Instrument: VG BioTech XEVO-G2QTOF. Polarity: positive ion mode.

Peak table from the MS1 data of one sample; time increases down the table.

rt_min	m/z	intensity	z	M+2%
4.58	545.199	8.8e2	-	-
4.58	416.265	5.6e2	-	-
4.59	834.279	7.9e2	-	-
4.59	527.185	5.3e2	-	-
4.59	834.265	5.9e2	-	-
4.59	287.052	5.8e2	-	-
4.59	706.244	1.1e3	-	-
4.59	664.201	4.9e2	-	-
4.60	158.961	9.6e2	-	-
4.60	690.226	4.9e2	-	-
4.60	536.113	5.0e2	-	-
4.61	465.135	1.1e3	-	-
4.61	664.216	4.9e2	-	-
4.61	433.104	4.6e2	-	-
4.62	433.121	7.8e2	-	-
4.62	233.158	4.4e2	-	-
4.62	834.272	5.5e2	-	-
4.62	649.207	8.6e2	-	-
4.62	678.236	8.2e2	-	-
4.62	611.142	6.9e2	-	-
4.62	665.382	5.6e2	-	-
4.62	111.020	5.5e2	-	-
4.63	629.154	5.7e2	-	-
4.63	527.195	5.8e2	-	-
4.63	177.054	5.5e2	-	-
4.63	119.086	9.3e2	-	-
4.63	620.254	4.3e2	-	-
4.63	664.195	4.3e2	-	-
4.64	631.203	7.6e2	-	-
4.64	433.112	7.0e2	-	-
4.64	163.039	6.5e2	-	-
4.64	588.259	6.4e2	1	-
4.64	423.108	5.4e2	-	-
4.64	631.188	1.2e3	-	-
4.64	191.140	8.5e2	-	-
4.64	644.253	1.2e3	-	-
4.64	119.083	4.5e2	-	-
4.64	629.148	1.2e3	-	-
4.64	465.184	1.0e3	-	-
4.65	777.254	6.3e2	-	-
4.65	423.095	4.3e2	-	-
4.65	509.194	4.2e2	-	-
4.65	678.251	6.1e2	-	-
4.66	588.268	6.0e2	-	-
4.66	1062.400	5.6e2	-	-
4.66	645.240	5.1e2	-	-
4.66	111.020	6.4e2	-	-
4.66	465.187	1.1e3	-	-
4.66	651.214	1.1e3	-	-
4.66	209.157	6.9e2	-	-
4.66	509.183	9.4e2	-	-
4.66	651.245	6.8e2	1	-
4.66	175.146	4.6e2	-	-
4.67	662.251	1.2e3	-	-
4.67	631.179	9.1e2	-	-
4.67	606.275	4.6e2	-	-
4.67	644.236	7.9e2	-	-
4.67	636.222	4.5e2	-	-
4.67	644.264	6.5e2	-	-
4.67	651.236	5.4e2	-	-
4.68	777.256	5.6e2	1	-
4.68	663.266	4.5e2	-	-
4.68	707.297	4.5e2	-	-
4.68	590.279	8.0e2	-	-
4.68	636.238	4.7e2	-	-
4.71	450.099	9.6e2	-	-
4.71	377.289	5.0e2	-	-
4.71	546.195	4.6e2	-	-
4.71	664.215	8.4e2	-	-
4.71	539.352	5.1e2	-	-
4.71	616.156	1.4e3	1	-
4.71	546.212	5.1e2	-	-
4.71	433.111	4.3e2	-	-
4.71	646.278	6.8e2	1	-
4.71	175.150	4.5e2	-	-
4.71	625.168	8.9e2	1	34
4.71	663.254	6.1e2	-	-
4.71	617.178	5.5e2	-	-
4.71	563.216	4.9e2	-	-
4.71	664.280	6.4e2	-	-
4.71	1205.382	5.6e2	-	-
4.72	636.245	1.1e3	-	-
4.72	458.208	5.9e2	-	-
4.72	1205.362	5.3e2	-	-
4.72	630.279	5.1e2	-	-
4.72	648.281	1.1e3	-	-
4.72	417.154	7.8e2	-	-
4.72	664.196	5.7e2	1	-
4.72	620.270	4.5e2	-	-
4.72	625.158	1.1e3	-	-
4.72	528.199	7.9e2	1	-
4.72	539.342	7.0e2	-	-
4.72	450.113	9.2e2	1	-
4.72	664.264	5.6e2	-	-
4.73	509.178	7.8e2	-	-
4.73	662.265	5.3e2	-	-
4.73	621.244	7.1e2	1	-
4.73	692.236	5.5e2	-	-
4.73	602.231	5.3e2	-	-
4.73	546.212	5.1e2	-	-
4.73	690.225	5.8e2	-	-
4.73	633.234	7.6e2	-	-
4.73	175.150	4.9e2	-	-
4.74	662.231	7.3e2	-	-
4.74	602.242	8.7e2	-	-
4.74	645.183	1.3e3	-	-
4.74	664.214	9.4e2	-	-
4.74	421.189	6.2e2	-	-
4.74	663.249	5.0e2	-	-
4.75	439.194	1.3e3	-	-
4.75	545.218	5.8e2	-	-
4.75	646.268	4.4e2	-	-
4.75	509.173	8.4e2	-	-
4.75	133.101	7.5e2	-	-
4.75	787.311	5.3e2	-	-
4.75	604.269	4.4e2	-	-
4.75	439.202	1.1e3	-	-
4.75	458.216	1.0e3	-	-
4.75	705.235	9.0e2	-	-
4.75	645.160	5.5e2	-	-
4.75	630.272	4.6e2	-	-
4.75	633.221	1.1e3	-	-
4.75	631.200	8.4e2	-	-
4.75	545.196	8.8e2	-	-
4.75	604.255	6.1e2	-	-
4.75	439.184	5.4e2	-	-
4.75	707.296	4.8e2	-	-
4.76	163.036	4.6e2	-	-
4.76	818.308	6.2e2	-	-
4.76	565.212	1.1e3	-	-
4.76	602.241	7.4e2	1	-
4.77	634.229	1.4e3	-	-
4.77	509.181	6.2e2	-	-
4.77	652.230	5.5e2	-	-
4.77	692.237	4.8e2	1	-
4.77	1105.429	6.9e2	1	-
4.77	602.255	4.4e2	-	-
4.77	634.254	5.0e2	-	-
4.78	635.232	5.6e2	-	-
4.78	163.040	4.4e2	-	-
4.78	652.221	9.0e2	-	-
4.78	1104.396	8.9e2	1	-
4.78	1296.402	6.5e2	-	-
4.78	433.103	6.6e2	-	-
4.78	1296.476	5.6e2	-	-
4.79	620.251	1.1e3	-	-
4.79	1295.449	1.0e3	-	-
4.79	643.180	4.5e2	-	-
4.79	433.117	1.2e3	-	-
4.79	1296.427	1.4e3	1	31
4.79	527.184	7.3e2	-	-
4.79	635.222	4.3e2	-	-
4.79	820.280	5.3e2	-	-
4.79	565.226	4.5e2	-	-
4.80	762.265	8.4e2	1	-
4.80	834.257	6.4e2	-	-
4.80	604.265	5.8e2	-	-
4.80	1337.461	4.9e2	-	-
4.80	1296.418	7.3e2	1	30
4.80	777.247	4.4e2	-	-
4.81	457.211	7.9e2	-	-
4.81	819.274	8.1e2	-	-
4.81	433.111	6.4e2	1	-
4.81	509.181	7.4e2	-	-
4.81	835.309	5.1e2	-	-
4.81	322.630	4.6e2	-	-
4.82	1337.396	1.2e3	1	42
4.82	835.291	1.2e3	1	12
4.82	620.262	5.9e2	-	-
4.82	761.278	1.3e3	-	-
4.82	672.206	1.0e3	-	-
4.82	457.199	5.5e2	-	-
4.82	1339.473	4.9e2	-	-
4.82	632.229	4.6e2	-	-
4.82	1338.450	1.2e3	-	-
4.82	693.235	8.5e2	-	-
4.82	191.138	5.0e2	-	-
4.83	762.266	7.4e2	-	-
4.83	664.275	6.1e2	-	-
4.83	810.327	4.9e2	-	-
4.83	1339.445	4.2e2	-	-
4.83	457.209	9.3e2	-	-
4.83	648.293	4.9e2	-	-
4.84	836.281	4.8e2	-	-
4.84	887.290	4.5e2	-	-
4.84	818.293	5.4e2	-	-
4.84	708.283	7.7e2	-	-
4.84	650.188	6.5e2	-	-
4.84	707.308	1.4e3	-	-
4.84	1379.435	5.5e2	1	32
4.84	673.220	8.4e2	1	-
4.84	163.041	5.9e2	-	-
4.84	510.190	5.4e2	-	-
4.85	708.306	7.5e2	-	-
4.85	509.181	1.4e3	1	-
4.85	566.217	6.0e2	-	-
4.85	663.244	9.6e2	-	-
4.85	562.410	5.4e2	-	-
4.85	678.240	4.5e2	-	-
4.85	761.279	4.4e2	-	-
4.86	808.322	1.2e3	-	-
4.86	609.153	6.2e2	-	-
4.87	1337.419	1.4e3	1	-
4.87	565.207	9.2e2	-	-
4.87	636.318	5.4e2	1	-
4.87	808.310	9.7e2	-	-
4.87	501.218	4.8e2	-	-
4.87	834.268	6.4e2	-	-
4.87	809.324	5.7e2	-	-
4.87	1105.390	5.0e2	-	-
4.87	778.265	1.1e3	1	-
4.87	495.161	6.8e2	-	-
4.87	562.410	5.8e2	-	-
4.87	692.244	4.6e2	-	-
4.88	1295.401	5.8e2	-	-
4.88	808.327	1.2e3	-	-
4.88	1274.378	1.0e3	-	-
4.88	1186.547	6.9e2	-	-
4.88	630.181	6.8e2	-	-
4.88	808.319	9.2e2	-	-
4.88	663.245	5.4e2	-	-
4.88	610.166	4.9e2	-	-
4.89	652.216	5.7e2	-	-
4.89	1104.382	5.5e2	-	-
4.89	779.249	5.2e2	1	-
4.89	527.194	6.6e2	-	-
4.89	433.116	4.9e2	-	-
4.89	1187.545	5.4e2	-	-
4.89	1276.401	4.4e2	-	-
4.89	655.157	1.0e3	1	-
4.89	1274.392	8.5e2	-	-
4.89	577.297	5.3e2	-	-
4.89	1106.409	4.9e2	-	-
4.90	511.204	5.8e2	-	-
4.90	440.201	5.1e2	-	-
4.90	778.267	6.0e2	-	-
4.90	579.157	5.9e2	1	-
4.90	501.206	1.3e3	-	-
4.90	323.257	1.1e3	-	-
4.90	305.247	7.9e2	-	-
4.90	158.959	7.7e2	-	-
4.90	808.329	5.0e2	-	-
4.91	610.173	5.9e2	-	-
4.91	341.267	4.8e2	-	-
4.91	521.324	4.3e2	-	-
4.91	539.345	5.6e2	-	-
4.91	511.190	5.3e2	-	-
4.91	377.290	8.0e2	-	-
4.91	579.160	5.8e2	-	-
4.91	662.227	8.1e2	-	-
4.91	579.149	7.0e2	-	-
4.91	689.244	6.2e2	-	-
4.92	503.268	5.7e2	-	-
4.92	210.154	5.0e2	-	-
4.92	360.288	4.5e2	-	-
4.92	778.249	5.2e2	-	-
4.92	691.238	4.5e2	-	-
4.92	549.117	7.4e2	1	-
4.92	539.337	4.6e2	-	-
4.92	149.132	4.3e2	-	-
4.92	690.239	7.1e2	-	-
4.93	137.095	9.4e2	-	-
4.93	611.161	5.3e2	-	-
4.93	619.255	5.0e2	-	-
4.93	777.259	9.6e2	1	-
4.93	609.171	9.1e2	-	-
4.93	496.167	6.0e2	-	-
4.93	656.173	4.4e2	-	-
4.93	549.127	9.5e2	-	-
4.93	321.242	7.1e2	-	-
4.93	511.189	4.9e2	-	-
4.93	503.259	4.2e2	-	-
4.93	357.263	6.4e2	-	-
4.94	403.175	8.5e2	-	-
4.94	339.254	7.9e2	-	-
4.94	519.178	4.6e2	-	-
4.94	619.241	6.6e2	-	-
4.95	519.191	5.3e2	-	-
4.95	498.254	7.1e2	-	-
4.95	110.019	5.2e2	-	-
4.95	631.275	5.9e2	-	-
4.96	417.153	5.0e2	-	-
4.96	483.199	4.5e2	-	-
4.96	459.219	8.7e2	-	-
4.96	111.020	6.1e2	-	-
4.96	421.187	1.0e3	-	-
4.96	163.038	7.0e2	-	-
4.96	649.228	6.3e2	-	-
4.96	631.283	6.2e2	-	-
4.97	678.256	1.4e3	-	-
4.97	249.187	9.5e2	-	-
4.97	177.054	4.9e2	-	-
4.98	481.221	7.6e2	-	-
4.98	459.224	7.3e2	-	-
4.98	690.230	7.0e2	-	-
4.98	679.256	7.0e2	-	-
4.98	449.116	6.1e2	-	-
4.98	834.282	7.2e2	-	-
4.98	660.252	4.4e2	-	-
4.98	111.019	6.7e2	-	-
4.98	211.168	9.3e2	-	-
4.99	481.225	4.6e2	-	-
4.99	529.205	5.1e2	-	-
5.00	481.214	5.9e2	-	-
5.00	211.166	7.2e2	-	-
5.00	449.105	8.4e2	-	-
5.00	628.172	4.7e2	-	-
5.01	473.289	5.7e2	-	-
5.01	249.182	6.3e2	-	-
5.01	546.213	4.4e2	-	-
5.01	610.150	6.3e2	-	-
5.02	662.244	5.3e2	-	-
5.02	209.151	6.9e2	-	-
5.02	646.267	5.4e2	1	50
5.02	163.038	6.6e2	-	-
5.02	209.154	7.6e2	-	-
5.02	628.170	7.3e2	-	-
5.02	321.244	5.7e2	-	-
5.02	610.153	1.0e3	-	-
5.02	589.133	6.8e2	-	-
5.02	648.179	6.1e2	-	-
5.02	416.352	5.4e2	-	-
5.03	175.147	8.2e2	-	-
5.03	1151.319	7.5e2	-	-
5.03	777.255	6.0e2	-	-
5.03	219.175	5.8e2	-	-
5.03	761.119	5.0e2	-	-
5.03	339.258	5.8e2	-	-
5.03	492.177	4.6e2	-	-
5.03	357.259	4.4e2	-	-
5.03	1152.338	9.6e2	1	-
5.04	648.222	4.3e2	-	-
5.04	1170.355	1.2e3	1	25
5.04	589.145	8.3e2	-	-
5.04	610.141	7.7e2	-	-
5.04	321.246	6.4e2	-	-
5.04	357.264	5.1e2	-	-
5.04	471.278	5.1e2	1	-
5.04	581.211	4.9e2	1	-
5.04	610.168	5.1e2	-	-
5.05	307.263	8.3e2	1	-
5.05	359.278	4.5e2	-	-
5.05	1170.370	1.0e3	-	-
5.05	471.271	5.0e2	-	-
5.05	307.261	9.2e2	1	-
5.05	1170.331	5.8e2	-	-
5.05	648.172	5.7e2	-	-
5.06	581.194	4.2e2	-	-
5.06	587.258	5.2e2	-	-
5.06	321.242	7.4e2	1	-
5.06	435.254	6.5e2	-	-
5.06	511.196	6.2e2	-	-
5.06	589.153	4.5e2	-	-
5.06	1170.393	4.3e2	-	-
5.06	666.188	9.5e2	-	-
5.06	1250.278	5.9e2	-	-
5.06	604.257	9.3e2	1	-
5.07	481.187	9.5e2	-	-
5.07	589.140	6.7e2	-	-
5.07	339.251	5.8e2	-	-
5.07	417.158	4.6e2	-	-
5.07	511.185	7.1e2	-	-
5.07	610.157	7.0e2	-	-
5.07	249.149	6.5e2	-	-
5.07	547.214	5.1e2	-	-
5.07	284.128	4.7e2	-	-
5.07	648.200	4.4e2	-	-
5.07	1151.368	7.0e2	-	-
5.08	339.256	5.9e2	-	-
5.08	467.248	9.7e2	-	-
5.09	725.378	1.1e3	1	-
5.09	586.255	4.7e2	-	-
5.09	1152.337	6.9e2	-	-
5.09	249.150	5.7e2	-	-
5.09	610.147	5.0e2	-	-
5.09	485.246	9.0e2	-	-
5.09	1249.334	8.1e2	-	-
5.09	485.264	7.3e2	1	-
5.09	467.244	9.5e2	-	-
5.09	648.285	9.2e2	-	-
5.09	511.189	6.9e2	1	-
5.09	457.207	6.5e2	-	-
5.09	1258.341	4.6e2	-	-
5.10	485.254	9.6e2	-	-
5.10	192.146	6.9e2	-	-
5.10	627.157	7.9e2	-	-
5.10	497.217	7.4e2	-	-
5.10	439.197	4.7e2	-	-
5.10	511.180	4.3e2	-	-
5.11	1258.386	8.5e2	1	-
5.11	636.224	5.7e2	-	-
5.11	615.198	4.8e2	-	-
5.11	491.164	8.1e2	-	-
5.12	595.184	6.4e2	-	-
5.12	1244.402	7.6e2	1	-
5.12	467.239	4.3e2	-	-
5.12	1258.366	1.3e3	-	-
5.12	1244.424	5.8e2	-	-
5.13	1244.381	4.2e2	-	-
5.13	307.262	6.8e2	1	-
